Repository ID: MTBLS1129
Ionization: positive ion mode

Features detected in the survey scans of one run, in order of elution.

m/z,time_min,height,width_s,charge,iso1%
118.122,8.48,8.8e3,7,-,-
644.507,8.50,2.3e4,4,1,35
649.462,8.50,1.7e4,4,1,36
279.093,8.51,5.3e4,4,-,-
332.328,8.51,1.7e4,2,-,-
312.325,8.51,1.4e4,2,-,-
241.882,8.51,1.1e4,3,-,-
605.438,8.51,3.0e4,4,1,33
600.481,8.51,2.5e4,3,1,34
561.411,8.52,3.7e4,3,1,30
517.386,8.52,2.7e4,4,1,28
556.456,8.52,2.2e4,3,1,30
229.139,8.52,1.2e4,14,-,-
391.284,8.59,6.4e4,3,1,22
413.474,8.59,1.9e4,3,1,7
149.023,8.59,1.7e4,3,-,-
550.626,8.62,9.7e3,5,1,42
166.106,8.62,8.6e3,6,-,-
234.040,8.64,2.3e4,147,-,-
754.532,8.65,8.4e3,14,1,41
459.301,8.66,9.1e3,3,1,29
125.085,8.70,2.4e4,66,-,-
229.142,8.70,8.9e3,13,-,-
338.342,8.75,1.4e5,3,1,19
312.326,8.83,1.3e4,4,1,22
125.082,8.86,2.1e4,2,-,-
520.508,8.86,8.8e3,8,1,39
279.093,9.00,5.3e4,1,1,20
209.199,9.00,2.2e4,3,-,-
338.338,9.00,1.3e4,7,-,-
312.326,9.00,1.2e4,2,-,-
310.310,9.00,9.4e3,2,-,-
140.998,9.00,8.8e3,1,-,-
167.992,9.00,8.8e3,1,-,-
147.931,9.02,2.0e4,74,-,-
149.931,9.09,1.8e4,77,-,-
217.104,9.38,9.2e3,16,-,-
279.094,9.50,6.1e4,1,1,14
209.200,9.50,2.5e4,1,-,-
338.339,9.50,1.0e4,2,1,37
316.927,9.50,9.3e3,2,-,-
140.998,9.50,8.2e3,1,-,-
537.339,9.51,8.3e3,47,-,-
166.105,9.51,8.3e3,49,-,-
217.104,9.53,1.0e4,3,-,-
553.391,9.54,7.3e4,3,1,27
531.406,9.54,3.8e4,3,1,37
782.561,9.60,8.4e3,23,1,45
217.104,9.65,1.1e4,12,-,-
217.104,9.92,1.2e4,6,-,-
229.142,9.93,8.6e3,6,-,-
782.567,9.96,8.5e3,4,1,45
279.093,10.00,5.3e4,1,-,-
209.199,10.00,2.2e4,1,-,-
332.331,10.00,2.0e4,2,-,-
338.342,10.00,1.6e4,1,-,-
310.311,10.00,1.2e4,1,-,-
140.998,10.00,9.9e3,1,-,-
393.208,10.00,9.2e3,2,-,-
229.139,10.01,9.6e3,6,-,-
532.384,10.10,8.2e3,24,1,25
229.142,10.17,1.0e4,17,-,-
429.373,10.19,1.7e4,5,-,-
430.379,10.19,1.0e4,6,-,-
430.374,10.20,1.0e4,3,-,-
217.104,10.21,1.3e4,30,-,-
123.092,10.22,1.5e4,145,-,-
217.107,10.23,1.3e4,4,-,-
405.260,10.23,1.3e4,72,1,26
369.351,10.50,5.5e4,1,1,39
279.093,10.50,4.1e4,2,-,-
312.325,10.50,1.2e4,2,-,-
338.340,10.50,1.2e4,1,1,22
111.091,10.51,1.8e4,4,1,9
138.102,10.51,1.2e4,8,-,-
150.102,10.51,8.4e3,7,-,-
125.086,10.52,3.5e4,103,-,-
97.076,10.52,1.2e4,4,-,-
196.168,10.54,9.7e4,5,-,-
102.127,10.55,4.1e4,6,1,7
229.142,10.57,1.7e4,3,-,-
217.104,10.57,1.7e4,5,-,-
185.115,10.57,1.1e4,5,-,-
493.315,10.58,9.8e4,3,1,22
537.338,10.58,9.2e4,3,1,24
449.286,10.58,8.8e4,3,1,22
145.984,10.58,7.3e4,2,-,-
405.261,10.58,6.0e4,2,-,-
413.266,10.58,4.7e4,3,1,23
106.059,10.58,3.4e4,2,-,-
361.235,10.58,2.3e4,3,1,20
359.241,10.58,2.0e4,3,-,-
145.265,10.58,1.8e4,1,-,-
121.966,10.58,1.5e4,2,-,-
149.931,10.58,1.4e4,2,-,-
532.385,10.58,9.4e3,4,1,33
301.074,10.58,9.3e3,3,-,-
581.365,10.58,7.2e4,2,1,28
625.389,10.58,5.0e4,2,-,-
226.952,10.58,4.2e4,2,-,-
165.114,10.58,4.2e4,2,-,-
158.963,10.58,3.4e4,3,-,-
118.123,10.58,3.3e4,5,-,-
261.130,10.58,3.3e4,3,-,-
669.417,10.58,2.6e4,2,1,34
166.107,10.58,2.1e4,5,-,-
236.073,10.58,1.7e4,2,-,-
148.086,10.58,1.6e4,3,-,-
713.443,10.58,1.3e4,2,-,-
189.113,10.58,8.9e3,6,-,-
798.538,10.59,1.3e5,1,-,-
876.567,10.59,1.0e5,1,1,42
900.568,10.59,8.9e4,1,1,42
741.531,10.59,5.3e4,2,-,-
349.184,10.59,5.2e4,2,-,-
822.526,10.59,3.7e4,2,1,33
874.555,10.59,3.6e4,2,-,-
305.157,10.59,3.1e4,2,-,-
393.208,10.59,1.9e4,1,-,-
524.274,10.59,1.8e4,1,-,-
437.236,10.59,1.6e4,2,-,-
163.097,10.59,9.0e3,6,-,-
918.547,10.59,8.4e3,2,-,-
768.578,10.60,1.4e5,2,1,27
756.545,10.60,1.2e5,2,1,31
782.851,10.60,8.4e4,1,-,-
830.562,10.60,4.4e4,3,-,-
816.582,10.60,3.6e4,2,1,45
818.593,10.60,3.4e4,2,1,22
824.540,10.60,3.2e4,3,1,38
723.496,10.60,3.0e4,1,-,-
858.589,10.60,3.0e4,2,-,-
666.476,10.60,3.0e4,2,-,-
856.572,10.60,2.6e4,2,1,38
790.563,10.60,2.4e4,2,-,-
828.538,10.60,1.9e4,2,-,-
884.597,10.60,1.5e4,2,-,-
703.844,10.60,8.5e4,2,-,-
766.567,10.60,8.2e4,2,-,-
836.609,10.60,8.1e4,2,1,41
751.048,10.60,6.0e4,2,2,147
742.534,10.60,5.4e4,2,1,39
758.844,10.60,5.4e4,1,-,-
792.569,10.60,5.3e4,2,-,-
344.875,10.60,4.9e4,1,-,-
844.535,10.60,4.8e4,2,-,-
232.927,10.60,3.8e4,2,-,-
413.784,10.60,3.7e4,2,-,-
474.830,10.60,3.7e4,2,-,-
778.546,10.60,3.4e4,2,-,-
198.940,10.60,3.4e4,2,-,-
842.520,10.60,2.8e4,1,1,47
764.055,10.60,2.7e4,1,2,94
494.808,10.60,2.6e4,2,-,-
767.552,10.60,2.6e4,2,-,-
780.065,10.60,2.4e4,1,-,-
723.046,10.60,2.3e4,2,-,-
810.889,10.60,2.0e4,2,-,-
870.551,10.60,1.9e4,1,-,-
771.614,10.60,1.9e4,1,-,-
336.220,10.60,1.8e4,2,-,-
404.787,10.60,1.7e4,2,-,-
765.064,10.60,1.6e4,1,-,-
793.062,10.60,1.5e4,2,-,-
721.580,10.60,1.5e4,2,-,-
719.429,10.60,1.3e4,2,-,-
721.464,10.60,1.3e4,3,-,-
895.546,10.60,1.2e4,1,-,-
738.530,10.60,1.2e4,3,-,-
423.766,10.60,1.1e4,2,-,-
218.911,10.60,1.1e4,2,-,-
437.780,10.60,1.0e4,2,-,-
868.518,10.60,9.6e3,2,-,-
800.520,10.60,9.3e3,2,-,-
402.764,10.60,8.3e3,2,-,-
609.517,10.60,8.3e3,2,-,-
424.778,10.61,1.2e5,2,2,45
789.623,10.61,1.2e5,2,-,-
412.779,10.61,1.2e5,2,2,36
184.072,10.61,9.5e4,2,-,-
772.614,10.61,9.5e4,3,1,45
504.345,10.61,9.0e4,2,1,26
794.595,10.61,9.0e4,3,1,35
506.358,10.61,8.1e4,2,1,29
411.767,10.61,6.1e4,2,2,45
381.740,10.61,5.9e4,2,2,41
748.523,10.61,4.6e4,2,-,-
362.259,10.61,4.5e4,2,2,43
319.193,10.61,4.3e4,2,-,-
391.779,10.61,4.3e4,2,2,59
745.599,10.61,4.1e4,2,-,-
464.749,10.61,4.0e4,2,2,46
502.294,10.61,3.9e4,2,-,-
814.638,10.61,3.8e4,2,1,36
718.577,10.61,3.7e4,2,1,48
321.209,10.61,3.6e4,2,-,-
689.558,10.61,3.5e4,2,1,52
394.748,10.61,3.4e4,2,2,55
385.754,10.61,3.2e4,2,2,45
392.781,10.61,3.1e4,2,-,-
